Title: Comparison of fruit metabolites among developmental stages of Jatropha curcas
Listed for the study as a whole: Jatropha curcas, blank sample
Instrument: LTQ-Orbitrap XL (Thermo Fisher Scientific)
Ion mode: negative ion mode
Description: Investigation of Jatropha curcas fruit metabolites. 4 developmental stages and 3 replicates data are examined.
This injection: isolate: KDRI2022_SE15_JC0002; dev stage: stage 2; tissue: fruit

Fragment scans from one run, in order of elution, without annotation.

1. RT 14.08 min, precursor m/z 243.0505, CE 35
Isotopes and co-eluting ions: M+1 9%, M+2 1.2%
(155.0428 45)
(111.0090 413)
(87.0063 999)

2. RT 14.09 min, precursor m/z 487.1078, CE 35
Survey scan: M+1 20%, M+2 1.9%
(243.0750 999)

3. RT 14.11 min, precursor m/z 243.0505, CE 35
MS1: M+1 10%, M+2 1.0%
(111.0078 368)
(87.0140 999)

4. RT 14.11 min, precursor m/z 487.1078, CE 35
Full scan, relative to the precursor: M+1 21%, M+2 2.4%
(242.9687 999)

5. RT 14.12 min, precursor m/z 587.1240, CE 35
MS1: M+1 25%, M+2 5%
(343.0109 999)

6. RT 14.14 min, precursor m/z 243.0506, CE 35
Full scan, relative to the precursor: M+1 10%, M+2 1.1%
(155.0495 41)
(111.0065 423)
(86.9871 999)

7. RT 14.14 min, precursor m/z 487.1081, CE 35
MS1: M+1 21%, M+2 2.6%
(242.9677 999)

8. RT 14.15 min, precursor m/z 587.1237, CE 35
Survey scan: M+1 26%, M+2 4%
(343.1071 999)

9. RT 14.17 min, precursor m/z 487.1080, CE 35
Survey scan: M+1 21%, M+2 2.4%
(242.9645 999)

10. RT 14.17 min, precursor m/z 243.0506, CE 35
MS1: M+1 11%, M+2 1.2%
(155.0320 45)
(111.0772 390)
(86.9749 999)

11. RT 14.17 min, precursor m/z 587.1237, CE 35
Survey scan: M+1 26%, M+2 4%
(342.9910 999)

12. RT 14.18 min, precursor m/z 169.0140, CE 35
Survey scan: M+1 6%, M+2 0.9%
(125.0351 999)

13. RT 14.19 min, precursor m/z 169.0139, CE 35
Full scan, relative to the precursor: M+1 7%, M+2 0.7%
(125.0570 999)

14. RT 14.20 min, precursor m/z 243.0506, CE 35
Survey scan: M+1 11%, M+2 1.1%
(155.0652 52)
(111.0108 406)
(86.9647 999)

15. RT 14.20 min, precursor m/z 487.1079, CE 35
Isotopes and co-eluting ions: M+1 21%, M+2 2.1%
(243.0529 999)

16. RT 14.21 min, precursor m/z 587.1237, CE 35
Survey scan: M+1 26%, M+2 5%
(342.9958 999)

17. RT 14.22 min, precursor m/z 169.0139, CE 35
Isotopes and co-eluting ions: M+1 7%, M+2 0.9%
(124.9803 999)

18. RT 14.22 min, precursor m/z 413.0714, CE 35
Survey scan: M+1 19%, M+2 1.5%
(243.0486 106)
(168.9924 999)
(125.0714 73)

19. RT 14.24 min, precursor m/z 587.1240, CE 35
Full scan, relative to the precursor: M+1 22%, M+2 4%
(343.0060 999)

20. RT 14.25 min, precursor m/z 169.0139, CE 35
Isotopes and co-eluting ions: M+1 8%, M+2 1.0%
(125.0426 999)

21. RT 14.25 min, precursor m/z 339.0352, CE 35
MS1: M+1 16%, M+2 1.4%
(169.0188 999)

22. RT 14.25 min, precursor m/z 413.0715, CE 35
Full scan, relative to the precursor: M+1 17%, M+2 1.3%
(243.0833 114)
(169.0077 999)
(125.1223 67)

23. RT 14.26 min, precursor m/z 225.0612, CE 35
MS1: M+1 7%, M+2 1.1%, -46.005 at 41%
(179.0057 999)

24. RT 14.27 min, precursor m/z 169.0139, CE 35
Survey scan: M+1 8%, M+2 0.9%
(125.0321 999)

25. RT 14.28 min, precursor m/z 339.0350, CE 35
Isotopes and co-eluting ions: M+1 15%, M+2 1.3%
(169.0180 999)

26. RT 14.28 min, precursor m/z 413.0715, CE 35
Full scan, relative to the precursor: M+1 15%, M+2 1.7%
(242.9978 216)
(241.9693 42)
(241.0424 69)
(169.0750 999)
(125.0410 70)

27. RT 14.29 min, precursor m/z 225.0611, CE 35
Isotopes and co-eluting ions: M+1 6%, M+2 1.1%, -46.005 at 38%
(179.0426 999)

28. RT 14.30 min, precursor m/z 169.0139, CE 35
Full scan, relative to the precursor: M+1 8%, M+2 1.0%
(125.0208 999)

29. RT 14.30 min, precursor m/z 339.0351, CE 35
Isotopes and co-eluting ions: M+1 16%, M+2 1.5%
(168.9903 999)

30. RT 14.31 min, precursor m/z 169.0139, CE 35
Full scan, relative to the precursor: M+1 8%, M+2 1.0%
(126.1316 999)
(125.0369 211)

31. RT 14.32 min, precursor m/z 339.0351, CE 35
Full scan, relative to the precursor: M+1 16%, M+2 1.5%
(170.0659 999)
(169.0246 958)

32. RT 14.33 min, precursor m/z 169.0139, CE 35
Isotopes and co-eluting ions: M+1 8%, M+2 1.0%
(124.9907 999)

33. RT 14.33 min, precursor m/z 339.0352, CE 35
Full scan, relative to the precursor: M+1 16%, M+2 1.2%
(168.9770 999)

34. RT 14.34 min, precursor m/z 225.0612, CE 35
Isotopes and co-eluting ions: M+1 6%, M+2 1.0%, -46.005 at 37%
(178.9490 999)

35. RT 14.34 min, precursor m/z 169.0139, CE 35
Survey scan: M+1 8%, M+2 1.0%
(126.0426 999)
(125.0188 178)

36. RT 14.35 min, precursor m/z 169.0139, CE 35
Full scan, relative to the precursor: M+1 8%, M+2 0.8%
(124.9945 999)

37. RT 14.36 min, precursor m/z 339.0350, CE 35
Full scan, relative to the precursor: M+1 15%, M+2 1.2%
(169.0130 999)

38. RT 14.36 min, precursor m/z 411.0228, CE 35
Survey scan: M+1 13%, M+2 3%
(331.0633 85)
(241.0083 999)
(168.9975 111)

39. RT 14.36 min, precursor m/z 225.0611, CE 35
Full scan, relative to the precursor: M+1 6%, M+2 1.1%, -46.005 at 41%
(178.9560 999)

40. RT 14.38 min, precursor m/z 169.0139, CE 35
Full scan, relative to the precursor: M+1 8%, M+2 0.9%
(125.0229 999)

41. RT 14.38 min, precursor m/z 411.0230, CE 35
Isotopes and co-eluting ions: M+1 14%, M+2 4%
(331.1023 93)
(240.9647 999)
(169.0166 112)

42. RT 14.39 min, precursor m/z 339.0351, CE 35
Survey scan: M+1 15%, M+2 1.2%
(168.9914 999)

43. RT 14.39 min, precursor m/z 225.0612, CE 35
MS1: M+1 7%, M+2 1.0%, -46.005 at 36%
(178.9470 999)

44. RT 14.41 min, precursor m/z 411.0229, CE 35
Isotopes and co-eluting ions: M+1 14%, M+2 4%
(331.0242 95)
(240.9816 999)
(169.0843 102)

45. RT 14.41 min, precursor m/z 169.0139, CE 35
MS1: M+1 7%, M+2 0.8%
(125.0176 999)

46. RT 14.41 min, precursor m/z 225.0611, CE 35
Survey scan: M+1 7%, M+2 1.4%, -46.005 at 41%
(178.9702 999)

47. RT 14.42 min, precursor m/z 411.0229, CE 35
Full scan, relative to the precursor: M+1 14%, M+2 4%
(394.0585 40)
(368.1462 57)
(332.0822 161)
(242.0323 842)
(241.0636 999)
(170.0632 87)
(169.0659 86)

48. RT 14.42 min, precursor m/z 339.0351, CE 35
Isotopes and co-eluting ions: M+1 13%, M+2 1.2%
(168.9950 999)

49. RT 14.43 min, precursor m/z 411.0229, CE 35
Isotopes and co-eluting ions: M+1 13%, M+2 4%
(331.0339 89)
(241.0183 999)
(169.0261 114)

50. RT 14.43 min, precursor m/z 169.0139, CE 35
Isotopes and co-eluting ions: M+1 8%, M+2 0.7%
(125.0094 999)

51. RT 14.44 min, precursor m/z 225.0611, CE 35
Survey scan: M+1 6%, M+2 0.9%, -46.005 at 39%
(178.9821 999)
